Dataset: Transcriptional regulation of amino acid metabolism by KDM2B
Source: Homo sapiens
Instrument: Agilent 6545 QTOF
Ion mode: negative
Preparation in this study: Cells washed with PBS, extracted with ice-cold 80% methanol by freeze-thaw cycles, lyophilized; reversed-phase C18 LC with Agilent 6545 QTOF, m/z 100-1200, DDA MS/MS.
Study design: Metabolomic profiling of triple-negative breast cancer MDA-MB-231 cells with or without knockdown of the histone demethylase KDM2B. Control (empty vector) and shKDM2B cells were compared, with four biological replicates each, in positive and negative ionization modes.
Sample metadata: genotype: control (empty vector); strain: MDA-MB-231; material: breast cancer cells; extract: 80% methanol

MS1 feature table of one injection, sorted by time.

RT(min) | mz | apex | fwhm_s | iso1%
2.96 | 213.888 | 7.5e4 | 59 | -
2.97 | 298.070 | 1.2e5 | 6 | 10
2.98 | 335.061 | 3.8e5 | 4 | 11
2.98 | 129.018 | 3.6e5 | 6 | -
2.98 | 343.089 | 2.2e5 | 4 | 13
2.98 | 313.079 | 1.9e5 | 4 | -
2.98 | 365.050 | 1.6e5 | 4 | 11
2.98 | 571.131 | 1.6e5 | 3 | 24
2.98 | 325.032 | 1.3e5 | 4 | 13
2.98 | 302.066 | 1.0e5 | 4 | -
2.98 | 194.034 | 9.8e4 | 31 | -
2.98 | 330.069 | 8.2e4 | 4 | 11
2.98 | 411.995 | 7.4e4 | 4 | -
2.98 | 413.004 | 5.8e4 | 4 | 16
2.98 | 557.136 | 5.7e4 | 3 | 18
2.98 | 596.171 | 5.4e4 | 3 | -
2.98 | 85.028 | 4.4e4 | 8 | -
2.98 | 357.105 | 4.0e4 | 4 | -
2.98 | 397.031 | 3.9e4 | 4 | -
2.99 | 550.165 | 9.3e4 | 3 | 27
2.99 | 586.141 | 6.6e4 | 3 | 25
2.99 | 358.100 | 5.0e4 | 4 | -
3.01 | 318.061 | 3.1e5 | 5 | 9
3.01 | 328.089 | 2.3e5 | 5 | 13
3.01 | 360.071 | 2.5e5 | 5 | 12
3.01 | 507.139 | 1.3e5 | 5 | 21
3.01 | 350.072 | 6.2e4 | 4 | -
3.02 | 667.170 | 1.8e5 | 6 | 34
3.02 | 376.066 | 5.5e4 | 5 | -
3.03 | 249.055 | 3.0e5 | 4 | -
3.03 | 174.008 | 6.3e4 | 5 | -
3.03 | 285.031 | 4.0e4 | 5 | -
3.05 | 316.898 | 1.5e5 | 5 | 8
3.05 | 187.108 | 1.0e5 | 4 | -
3.06 | 114.055 | 2.4e5 | 5 | -
3.06 | 352.875 | 1.6e5 | 5 | 8
3.06 | 160.060 | 1.6e5 | 5 | -
3.06 | 260.021 | 8.8e4 | 5 | 11
3.06 | 245.114 | 8.6e4 | 5 | 15
3.06 | 449.105 | 6.1e4 | 5 | 22
3.06 | 489.129 | 5.7e4 | 5 | 17
3.06 | 356.869 | 5.1e4 | 6 | 8
3.06 | 290.010 | 3.9e4 | 4 | -
3.07 | 224.022 | 5.9e4 | 5 | -
3.07 | 228.010 | 5.3e4 | 5 | -
3.07 | 249.992 | 5.1e4 | 4 | -
3.09 | 294.110 | 4.5e4 | 4 | -
3.11 | 247.039 | 5.7e4 | 5 | -
3.12 | 396.064 | 2.2e5 | 4 | 13
3.12 | 540.150 | 2.0e5 | 6 | 19
3.12 | 295.096 | 1.3e5 | 4 | -
3.13 | 373.099 | 1.5e5 | 4 | 13
3.13 | 222.043 | 1.5e5 | 5 | -
3.13 | 382.069 | 7.9e4 | 4 | 12
3.13 | 428.215 | 4.5e4 | 4 | 24
3.14 | 251.104 | 1.5e5 | 4 | 15
3.14 | 202.108 | 1.0e5 | 5 | -
3.14 | 486.269 | 5.3e4 | 4 | 17
3.17 | 309.113 | 1.7e5 | 5 | 13
3.17 | 198.935 | 1.4e5 | 74 | -
3.18 | 219.931 | 3.8e4 | 50 | -
3.18 | 371.193 | 3.7e4 | 6 | 20
3.19 | 418.092 | 4.6e4 | 4 | 21
3.19 | 430.140 | 4.0e4 | 5 | 20
3.19 | 157.862 | 4.5e4 | 59 | -
3.19 | 127.039 | 4.5e4 | 8 | -
3.21 | 192.928 | 5.8e4 | 14 | -
3.21 | 449.134 | 5.1e4 | 5 | -
3.22 | 142.050 | 3.0e5 | 4 | -
3.22 | 467.091 | 4.4e4 | 4 | -
3.24 | 308.125 | 3.8e5 | 4 | 16
3.24 | 328.046 | 3.0e5 | 4 | 9
3.24 | 271.048 | 6.1e4 | 129 | -
3.27 | 130.050 | 1.4e5 | 8 | -
3.28 | 497.102 | 2.0e5 | 5 | 20
3.28 | 174.008 | 6.3e4 | 5 | -
3.28 | 477.166 | 3.6e5 | 4 | 18
3.28 | 306.076 | 1.4e5 | 6 | 10
3.30 | 664.119 | 2.4e5 | 5 | 26
3.30 | 136.908 | 4.2e4 | 73 | -
3.32 | 180.899 | 9.1e4 | 63 | -
3.32 | 507.139 | 7.7e4 | 4 | 25
3.32 | 217.865 | 5.2e4 | 58 | -
3.32 | 265.859 | 4.6e4 | 39 | -
3.33 | 205.839 | 2.0e5 | 47 | -
3.33 | 201.801 | 1.7e5 | 61 | -
3.33 | 154.927 | 1.4e5 | 4 | -
3.33 | 193.815 | 9.1e4 | 60 | -
3.33 | 215.868 | 7.6e4 | 59 | -
3.33 | 209.833 | 5.9e4 | 59 | -
3.33 | 281.114 | 4.3e4 | 4 | 12
3.35 | 216.087 | 3.1e5 | 4 | 9
3.35 | 225.897 | 8.8e4 | 57 | -
3.35 | 266.089 | 4.9e4 | 4 | -
3.35 | 251.104 | 1.7e5 | 3 | -
3.35 | 485.616 | 7.0e4 | 3 | 36
3.35 | 193.015 | 6.4e4 | 5 | -
3.35 | 291.876 | 3.9e4 | 5 | -
3.36 | 174.044 | 6.6e4 | 9 | -
3.36 | 178.023 | 4.1e4 | 6 | -
3.36 | 370.069 | 3.9e4 | 4 | -
3.37 | 180.066 | 7.1e4 | 5 | -
3.38 | 202.108 | 3.6e5 | 5 | 9
3.41 | 222.040 | 1.4e5 | 4 | -
3.41 | 185.056 | 4.2e4 | 5 | -
3.42 | 295.093 | 2.8e5 | 4 | 14
3.42 | 231.044 | 1.8e5 | 5 | 9
3.42 | 215.139 | 1.2e5 | 4 | -
3.43 | 220.028 | 9.6e4 | 4 | -
3.44 | 309.110 | 3.1e5 | 7 | 15
3.44 | 316.151 | 1.2e5 | 5 | 17
3.44 | 205.013 | 5.5e4 | 13 | -
3.44 | 360.412 | 4.0e4 | 37 | -
3.44 | 422.088 | 3.8e4 | 4 | 15
3.45 | 193.015 | 6.1e4 | 4 | -
3.46 | 477.166 | 3.4e5 | 4 | 22
3.47 | 183.027 | 9.3e4 | 6 | -
3.47 | 88.002 | 5.9e4 | 123 | -
3.47 | 435.118 | 4.0e4 | 4 | 15
3.48 | 330.167 | 4.2e4 | 8 | -
3.49 | 125.872 | 4.0e4 | 59 | -
3.49 | 558.899 | 3.9e4 | 39 | -
3.50 | 479.090 | 1.0e5 | 5 | 20
3.50 | 283.075 | 6.5e4 | 4 | 16
3.50 | 222.852 | 3.7e4 | 45 | -
3.51 | 177.844 | 6.0e4 | 41 | -
3.51 | 233.096 | 6.0e4 | 4 | -
3.52 | 146.937 | 1.8e5 | 71 | -
3.52 | 365.136 | 4.8e4 | 4 | 23
3.53 | 292.130 | 2.1e5 | 4 | 17
3.53 | 249.055 | 1.3e5 | 4 | 9
3.53 | 625.159 | 6.8e4 | 5 | 29
3.53 | 405.109 | 4.5e4 | 4 | -
3.55 | 507.139 | 2.2e5 | 4 | 24
3.55 | 571.131 | 6.4e4 | 3 | 24
3.56 | 162.838 | 1.3e5 | 61 | -
3.57 | 349.026 | 5.7e4 | 10 | -
3.57 | 316.151 | 4.1e4 | 4 | 15
3.58 | 381.130 | 7.2e4 | 4 | 19
3.58 | 149.963 | 4.9e4 | 4 | -
3.59 | 207.931 | 2.2e5 | 67 | -
3.59 | 392.113 | 3.0e5 | 4 | 16
3.60 | 265.119 | 1.7e5 | 4 | 14
3.60 | 230.529 | 1.6e5 | 5 | 3
3.60 | 399.200 | 6.9e4 | 4 | 16
3.61 | 192.928 | 6.3e4 | 17 | -
3.62 | 283.068 | 1.0e5 | 4 | -
3.62 | 193.015 | 6.2e4 | 8 | -
3.63 | 378.098 | 2.5e5 | 4 | 15
3.63 | 306.058 | 1.1e5 | 4 | 13
3.63 | 330.131 | 9.8e4 | 5 | 15
3.63 | 576.910 | 6.3e4 | 74 | -
3.63 | 479.145 | 6.0e4 | 4 | 20
3.63 | 135.029 | 4.3e4 | 4 | -
3.65 | 497.103 | 4.7e4 | 4 | 19
3.67 | 231.044 | 3.8e5 | 4 | 8
3.67 | 190.928 | 3.8e5 | 73 | -
3.67 | 258.146 | 3.6e5 | 4 | 12
3.67 | 185.056 | 2.1e5 | 5 | 8
3.67 | 197.056 | 1.1e5 | 4 | 10
3.68 | 294.123 | 5.1e4 | 4 | -
3.69 | 287.034 | 1.3e5 | 4 | -
3.69 | 520.100 | 8.2e4 | 7 | 20
3.69 | 438.152 | 6.2e4 | 3 | 18
3.69 | 352.875 | 5.2e4 | 4 | -
3.69 | 277.086 | 4.1e4 | 5 | -
3.69 | 417.109 | 1.0e5 | 4 | 20
3.69 | 114.055 | 8.0e4 | 3 | -
3.69 | 316.898 | 5.4e4 | 5 | -
3.69 | 354.871 | 5.1e4 | 4 | -
3.70 | 190.017 | 1.6e5 | 4 | -
3.71 | 112.039 | 4.5e4 | 7 | -
3.72 | 567.915 | 1.5e5 | 162 | -
3.72 | 221.851 | 1.5e5 | 46 | -
3.72 | 223.848 | 1.3e5 | 45 | 12
3.72 | 229.882 | 7.9e4 | 38 | -
3.73 | 202.108 | 3.6e5 | 5 | 9
3.73 | 283.068 | 3.7e4 | 4 | -
3.74 | 165.020 | 1.3e5 | 48 | -
3.74 | 144.034 | 1.3e5 | 70 | -
3.74 | 329.099 | 5.5e4 | 4 | -
3.75 | 228.885 | 4.4e4 | 38 | -
3.75 | 179.841 | 6.1e4 | 45 | -
3.75 | 267.856 | 4.3e4 | 46 | -
3.75 | 140.993 | 4.1e4 | 46 | -
3.76 | 358.126 | 1.6e5 | 5 | 17
3.76 | 233.096 | 1.5e5 | 4 | -
3.76 | 604.905 | 1.0e5 | 50 | -
3.76 | 376.118 | 9.0e4 | 4 | 14
3.77 | 477.166 | 4.8e4 | 4 | 17
3.78 | 595.150 | 5.6e4 | 4 | 31
3.78 | 387.224 | 3.8e4 | 4 | 18
3.79 | 481.107 | 1.4e5 | 5 | 21
3.79 | 369.178 | 5.5e4 | 4 | 18
3.80 | 160.029 | 4.1e4 | 85 | -
3.81 | 117.054 | 3.3e5 | 4 | -
3.81 | 161.025 | 2.0e5 | 107 | -
3.81 | 351.005 | 4.0e4 | 5 | -
3.81 | 231.087 | 3.7e4 | 18 | -
3.83 | 217.034 | 2.4e5 | 4 | -
